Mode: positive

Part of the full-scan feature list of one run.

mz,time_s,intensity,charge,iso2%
234.040,374,3.3e3,-,-
371.764,374,3.1e3,-,-
246.129,375,1.8e4,-,-
303.231,375,6.0e3,1,-
796.539,375,1.1e4,1,-
184.003,375,9.1e3,-,-
704.573,375,3.9e3,-,-
600.353,375,3.8e3,-,-
630.304,375,3.1e3,-,-
292.655,375,1.7e4,2,-
236.999,375,3.9e3,-,-
509.254,375,3.0e3,-,-
757.467,376,1.1e4,-,-
600.346,376,4.1e3,1,-
568.337,376,1.3e4,1,-
337.313,376,4.1e3,-,-
560.222,376,3.4e3,-,-
538.246,376,8.2e3,1,-
151.096,376,7.9e3,-,-
782.562,376,6.6e3,1,-
380.336,376,6.4e3,-,-
329.210,376,5.3e3,-,-
288.600,376,4.7e3,-,-
165.105,376,4.0e3,-,-
555.230,376,4.0e3,-,-
231.907,376,3.5e3,-,-
467.206,376,3.1e3,-,-
473.266,377,1.0e4,2,-
490.223,377,8.1e3,-,-
433.230,377,4.9e3,1,-
454.678,377,4.7e3,-,-
691.460,377,4.5e3,-,-
247.633,377,4.0e3,-,-
450.361,377,3.8e3,-,-
945.518,377,3.7e3,-,-
780.545,377,3.5e3,-,-
358.261,377,6.8e3,-,-
375.203,377,4.7e3,-,-
472.213,377,4.7e3,-,-
530.319,377,4.4e3,-,-
247.640,377,3.9e3,-,-
450.355,377,3.8e3,-,-
259.147,377,6.1e3,-,-
472.769,377,5.5e3,-,-
692.484,377,4.4e3,-,-
513.264,378,1.1e4,2,-
486.300,378,9.9e3,2,-
505.274,378,5.0e3,2,-
685.391,378,4.8e3,1,-
343.199,378,3.5e3,-,-
474.749,378,3.0e3,-,-
987.568,378,1.4e4,1,-
647.435,378,8.3e3,-,-
665.253,378,4.6e3,1,-
752.942,378,4.4e3,-,-
296.057,378,3.5e3,-,-
664.724,378,3.1e3,-,-
343.194,378,3.1e3,-,-
599.439,378,1.6e4,-,-
565.783,378,7.9e3,-,-
602.271,378,6.9e3,-,-
482.737,378,6.8e3,2,-
260.156,378,6.8e3,2,-
754.989,378,6.7e3,2,-
105.110,378,5.6e3,-,-
517.311,378,4.3e3,-,-
485.794,378,4.2e3,-,-
148.532,378,4.1e3,-,-
788.981,378,3.8e3,2,-
270.144,378,3.4e3,-,-
993.118,378,3.3e3,-,-
296.622,378,3.1e3,-,-
280.170,379,2.0e4,-,-
564.314,379,1.8e4,1,-
518.732,379,1.8e4,-,-
444.368,379,1.7e4,1,-
765.979,379,1.7e4,2,-
301.633,379,1.7e4,2,-
267.943,379,1.6e4,-,-
269.647,379,1.3e4,-,-
524.298,379,1.3e4,2,-
177.957,379,1.3e4,-,-
289.177,379,1.2e4,2,-
498.091,379,1.2e4,-,-
258.643,379,1.1e4,-,-
797.481,379,9.2e3,2,-
500.688,379,8.7e3,-,-
374.189,379,8.4e3,2,-
277.669,379,8.0e3,2,-
260.159,379,7.2e3,2,-
805.464,379,7.1e3,1,-
534.789,379,6.8e3,1,-
515.546,379,6.5e3,-,-
351.200,379,6.1e3,3,-
525.296,379,5.5e3,2,-
342.334,379,5.0e3,-,-
595.259,379,4.8e3,1,-
619.265,379,4.8e3,-,-
986.578,379,4.7e3,-,-
566.300,379,4.5e3,-,-
159.947,379,4.4e3,-,-
557.289,379,4.2e3,-,-
503.281,379,4.0e3,-,-
140.543,379,3.9e3,-,-
291.617,379,3.8e3,-,-
268.321,379,3.6e3,2,-
319.611,379,3.4e3,-,-
311.622,379,3.0e3,-,-
314.030,379,3.0e3,-,-
326.108,379,2.9e3,2,-
493.793,379,1.7e4,-,-
557.797,379,1.0e4,2,-
603.409,379,9.5e3,-,-
318.619,379,9.1e3,-,-
586.303,379,7.7e3,1,-
502.008,379,7.5e3,3,-
297.149,379,6.9e3,-,-
275.634,379,4.1e3,-,-
543.271,379,3.9e3,-,-
136.932,379,3.7e3,-,-
321.183,379,3.6e3,-,-
512.768,379,3.5e3,-,-
318.118,379,9.2e3,-,-
620.690,379,5.4e3,-,-
618.245,379,5.0e3,-,-
648.464,379,4.9e3,1,-
665.258,379,4.7e3,-,-
570.265,379,3.7e3,-,-
522.801,379,3.6e3,-,-
317.612,379,3.6e3,-,-
304.609,379,3.4e3,-,-
283.261,380,7.2e3,-,-
641.361,380,5.4e3,1,-
240.099,380,5.2e3,-,-
664.244,380,3.8e3,-,-
528.319,380,1.2e4,2,-
327.122,380,3.1e3,-,-
424.339,380,3.1e3,-,-
559.383,380,1.4e4,-,-
576.655,380,1.1e4,-,-
604.436,380,8.7e3,-,-
512.760,380,3.2e3,-,-
299.167,381,5.5e3,2,-
422.323,381,1.1e4,1,-
435.809,381,3.4e3,-,-
365.134,381,1.8e4,1,-
532.618,381,9.7e3,-,-
553.312,381,8.0e3,-,-
561.416,381,3.5e3,-,-
272.666,381,4.2e3,-,-
488.583,382,5.8e3,-,-
437.202,382,5.8e3,-,-
516.387,382,1.6e4,1,-
509.283,382,6.7e3,1,-
408.292,382,4.1e3,-,-
363.242,382,3.4e3,-,-
465.259,382,5.8e3,-,-
315.180,382,4.9e3,-,-
405.462,382,4.2e3,-,-
377.205,382,3.1e3,-,-
121.064,382,3.0e3,-,-
384.307,383,1.0e4,1,-
271.154,383,9.2e3,1,-
492.252,383,5.7e3,-,-
405.471,383,4.0e3,-,-
337.104,383,3.6e3,-,-
229.139,383,3.4e3,-,-
317.208,383,1.6e4,1,-
547.231,383,8.8e3,1,-
227.127,383,3.8e3,-,-
530.323,383,3.4e3,-,-
473.265,383,1.3e4,1,-
184.002,383,7.3e3,-,-
255.945,383,6.7e3,-,-
356.279,383,5.5e3,-,-
272.936,383,4.7e3,-,-
372.272,383,3.4e3,-,-
337.273,384,1.2e4,1,-
531.266,384,8.9e3,1,-
303.231,384,1.0e4,1,-
217.104,384,3.8e3,-,-
327.250,384,3.1e3,-,-
231.907,384,4.0e3,-,-
125.084,385,4.3e3,-,-
284.330,385,1.6e4,-,-
470.383,385,5.6e3,-,-
237.002,385,4.0e3,-,-
581.248,386,3.7e3,-,-
485.771,386,3.6e3,-,-
232.927,386,3.3e3,-,-
251.642,386,1.1e4,-,-
498.230,386,9.6e3,-,-
457.206,386,9.2e3,-,-
459.247,386,8.8e3,-,-
278.607,386,6.3e3,-,-
301.607,386,5.3e3,-,-
586.240,386,3.2e3,-,-
480.705,386,1.2e4,-,-
448.339,386,6.9e3,-,-
308.293,386,6.3e3,1,-
512.315,387,3.8e3,2,-
321.209,387,3.2e3,-,-
283.261,387,3.1e3,-,-
252.149,387,4.1e3,-,-
426.566,387,2.1e4,1,-
273.166,387,1.1e4,2,-
623.296,387,1.1e4,-,-
955.540,387,9.8e3,1,-
497.248,387,8.9e3,-,-
314.643,387,7.3e3,2,-
331.127,387,4.6e3,-,-
533.840,387,4.0e3,-,-
331.622,387,3.8e3,-,-
422.299,387,3.6e3,-,-
419.250,387,3.1e3,-,-
629.311,388,2.0e4,1,-
544.757,388,7.4e3,-,-
590.327,388,6.4e3,1,-
479.291,388,6.2e3,-,-
323.137,388,5.3e3,-,-
645.279,388,3.8e3,-,-
271.650,388,3.5e3,-,-
628.290,388,3.0e3,-,-
322.631,388,1.6e4,-,-
420.288,388,1.4e4,-,-
281.659,388,1.4e4,-,-
284.295,388,1.3e4,-,-
524.007,388,1.3e4,-,-
494.216,388,8.2e3,-,-
528.362,388,7.8e3,-,-
251.149,388,6.3e3,-,-
736.913,388,5.1e3,2,-
508.282,388,5.1e3,-,-
240.099,388,4.4e3,-,-
875.577,388,3.7e3,-,-
477.775,388,3.3e3,-,-
415.188,388,3.3e3,-,-
728.929,388,3.0e3,-,-
456.218,388,2.1e4,-,-
439.793,388,1.8e4,-,-
420.284,388,1.4e4,-,-
239.636,388,1.3e4,-,-
913.531,388,1.3e4,1,17
997.584,388,1.2e4,1,18
289.658,388,1.2e4,2,-
184.073,388,9.1e3,-,-
491.810,388,7.8e3,2,-
518.775,388,6.7e3,-,-
451.210,388,6.5e3,-,-
506.799,388,5.9e3,-,-
644.260,388,5.8e3,-,-
507.286,388,5.4e3,-,-
477.781,388,4.4e3,-,-
290.639,388,4.1e3,-,-
552.319,388,3.9e3,2,-
395.257,388,3.9e3,-,-
449.784,388,3.6e3,-,-
770.958,388,3.1e3,2,-
345.165,388,3.0e3,2,-
870.490,388,2.9e3,-,-
417.237,389,1.3e4,1,-
474.230,389,1.3e4,-,-
257.598,389,1.1e4,-,-
230.638,389,8.3e3,-,-
247.630,389,7.2e3,-,-
439.896,389,6.7e3,-,-
476.745,389,6.4e3,-,-
510.286,389,6.2e3,2,-
717.939,389,4.7e3,2,-
464.770,389,4.3e3,-,-
468.255,389,3.9e3,2,-
612.320,389,3.3e3,-,-
260.658,389,2.0e4,-,-
257.601,389,1.1e4,-,-
506.273,389,9.8e3,-,-
539.238,389,8.6e3,1,-
364.259,389,8.0e3,1,-
496.214,389,4.1e3,-,-
495.223,389,3.4e3,2,-
566.309,389,3.1e3,-,-
780.546,390,6.4e3,-,-
234.040,390,3.4e3,-,-
530.322,390,1.4e4,1,-
503.328,390,8.7e3,-,-
726.558,390,3.7e3,-,-
564.296,390,4.1e3,-,-
327.290,390,3.3e3,-,-
594.352,391,1.3e4,1,-
548.370,391,7.8e3,1,-
400.303,391,4.6e3,-,-
459.244,391,4.0e3,-,-
570.353,391,3.2e3,-,-
246.129,391,1.2e4,-,-
300.991,391,7.9e3,1,-
251.645,391,4.6e3,-,-
480.530,392,8.8e3,-,-
305.662,392,7.9e3,2,-
363.318,392,5.3e3,-,-
468.308,392,4.7e3,-,-
518.257,392,1.6e4,-,-
421.230,392,3.2e3,-,-
510.354,392,1.9e4,1,-
274.656,392,3.7e3,-,-
558.436,392,3.1e3,-,-
323.135,392,2.9e3,2,-
406.274,393,2.1e4,1,-
246.630,393,3.3e3,-,-
491.244,393,1.5e4,1,-
399.176,393,1.1e4,-,-
289.658,393,6.0e3,-,-
301.140,393,5.6e3,1,-
355.068,393,4.0e3,1,-
229.142,393,3.4e3,-,-
411.092,393,1.6e4,1,21
508.302,393,4.8e3,-,-
371.100,393,3.9e3,1,-
232.927,394,3.4e3,-,-
236.999,394,3.3e3,-,-
261.130,394,3.2e3,-,-
326.377,394,9.4e3,1,-
621.299,394,4.2e3,1,-
231.907,394,3.3e3,-,-
637.263,394,3.3e3,-,-
184.002,395,6.9e3,-,-
239.966,395,4.8e3,-,-
185.115,395,4.4e3,-,-
151.035,395,3.4e3,-,-
476.282,395,3.1e3,-,-
416.371,396,9.0e3,1,-
412.778,396,3.3e3,-,-
414.357,397,2.0e4,1,-
440.406,397,1.1e4,1,-
507.328,397,5.3e3,-,-
783.560,397,5.0e3,-,-
441.204,397,4.3e3,1,-
372.271,397,3.8e3,-,-
824.535,397,3.3e3,1,-
440.412,397,1.1e4,1,-
292.300,397,8.7e3,1,-
243.644,397,7.1e3,2,-
270.609,397,5.4e3,-,-
464.703,397,5.1e3,-,-
483.286,397,4.3e3,2,-
565.253,397,3.9e3,-,-
520.233,397,3.5e3,-,-
572.450,397,7.1e3,1,-
530.354,397,6.9e3,1,-
482.235,397,6.5e3,-,-
443.244,397,5.6e3,-,-
310.310,397,3.4e3,-,-
273.667,398,9.0e3,-,-
272.659,398,5.0e3,-,-
525.310,398,4.0e3,2,-
413.274,398,3.6e3,-,-
806.564,398,3.0e3,-,-
124.961,398,3.0e3,-,-
530.360,398,8.1e3,1,-
294.168,398,7.3e3,-,-
632.320,398,4.1e3,-,-
261.130,398,3.4e3,-,-
285.674,398,3.2e3,2,-
399.258,399,3.0e3,-,-
253.629,399,9.1e3,-,-
490.285,399,7.9e3,-,-
463.211,399,4.1e3,-,-
246.129,399,9.6e3,2,-
343.285,399,4.5e3,-,-
301.072,399,3.4e3,-,-
736.478,400,7.2e3,1,-
272.933,400,3.8e3,-,-
471.330,400,3.5e3,-,-
375.249,400,5.4e3,-,-
510.587,401,3.5e3,-,-
316.630,401,3.0e3,-,-
594.303,401,5.7e3,1,-
362.235,402,3.4e3,-,-
692.456,402,7.0e3,1,-
480.307,402,5.1e3,-,-
349.294,402,1.8e4,-,-
394.350,402,5.2e3,1,-
150.100,402,3.3e3,-,-
151.096,403,9.1e3,-,-
343.222,403,6.0e3,1,-
722.506,403,4.2e3,-,-
482.237,403,4.0e3,-,-
438.300,403,3.7e3,-,-
389.220,403,3.6e3,-,-
337.104,403,3.0e3,-,-
464.531,403,1.4e4,-,-
678.475,403,4.9e3,1,-
228.233,403,9.2e3,-,-
487.294,403,5.0e3,-,-
426.354,403,4.2e3,-,-
125.084,404,5.8e3,-,-
474.295,404,3.6e3,-,-
245.635,404,4.4e3,-,-
413.275,404,3.7e3,-,-
648.430,404,6.0e3,1,-
634.450,404,6.4e3,1,-
261.130,405,3.9e3,-,-
